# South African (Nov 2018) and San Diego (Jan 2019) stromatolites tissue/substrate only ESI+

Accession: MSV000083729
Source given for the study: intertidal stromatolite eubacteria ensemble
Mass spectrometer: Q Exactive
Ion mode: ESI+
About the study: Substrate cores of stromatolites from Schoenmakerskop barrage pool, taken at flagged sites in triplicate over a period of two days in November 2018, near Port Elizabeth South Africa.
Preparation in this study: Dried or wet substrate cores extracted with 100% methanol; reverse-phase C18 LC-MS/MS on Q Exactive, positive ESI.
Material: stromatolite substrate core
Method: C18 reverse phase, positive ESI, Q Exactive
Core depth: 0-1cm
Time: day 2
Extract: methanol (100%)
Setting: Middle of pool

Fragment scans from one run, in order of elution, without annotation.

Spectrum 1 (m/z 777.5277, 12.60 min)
strong (>30%): 777.531
medium (5-30%): 733.504 759.519
weak (<5%): 85.029 109.113 427.226 506.532 549.287

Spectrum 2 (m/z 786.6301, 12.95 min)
strong (>30%): 699.553 786.621
medium (5-30%): 395.315 417.298 650.569 712.583
weak (<5%): 85.890 113.060 142.122 182.019 236.149 428.523 430.331 474.378

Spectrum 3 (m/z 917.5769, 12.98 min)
strong (>30%): 551.266 579.260 639.281 917.578
medium (5-30%): 479.248 505.224 521.220 552.273 581.242 607.256 623.252 638.272 859.531
weak (<5%): 177.919 183.962 288.341 424.287 503.237 515.377 537.255 577.104 893.157

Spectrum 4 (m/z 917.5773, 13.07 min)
strong (>30%): 579.260 639.281 917.573
medium (5-30%): 505.224 521.216 551.265 581.239 607.254 623.252 638.270
weak (<5%): 151.162 479.209 505.408 506.229 508.560 533.245 565.239 577.692

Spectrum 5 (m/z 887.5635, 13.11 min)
strong (>30%): 887.563
medium (5-30%): 165.070 230.017 349.168 459.220 515.241 533.254 575.265 579.450 593.276 607.668 609.272 626.495 704.698 804.432 827.544
weak (<5%): 135.976

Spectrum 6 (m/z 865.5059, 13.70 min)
strong (>30%): 583.255 865.505
medium (5-30%): 270.986 329.029 609.266 628.498
weak (<5%): 77.942 258.207 265.236 344.865 391.359 404.117 459.562 495.430 509.257

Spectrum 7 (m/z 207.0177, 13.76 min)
strong (>30%): 115.964
medium (5-30%): 116.972 133.975 165.991 184.002
weak (<5%): 148.087 156.991 165.114 190.097
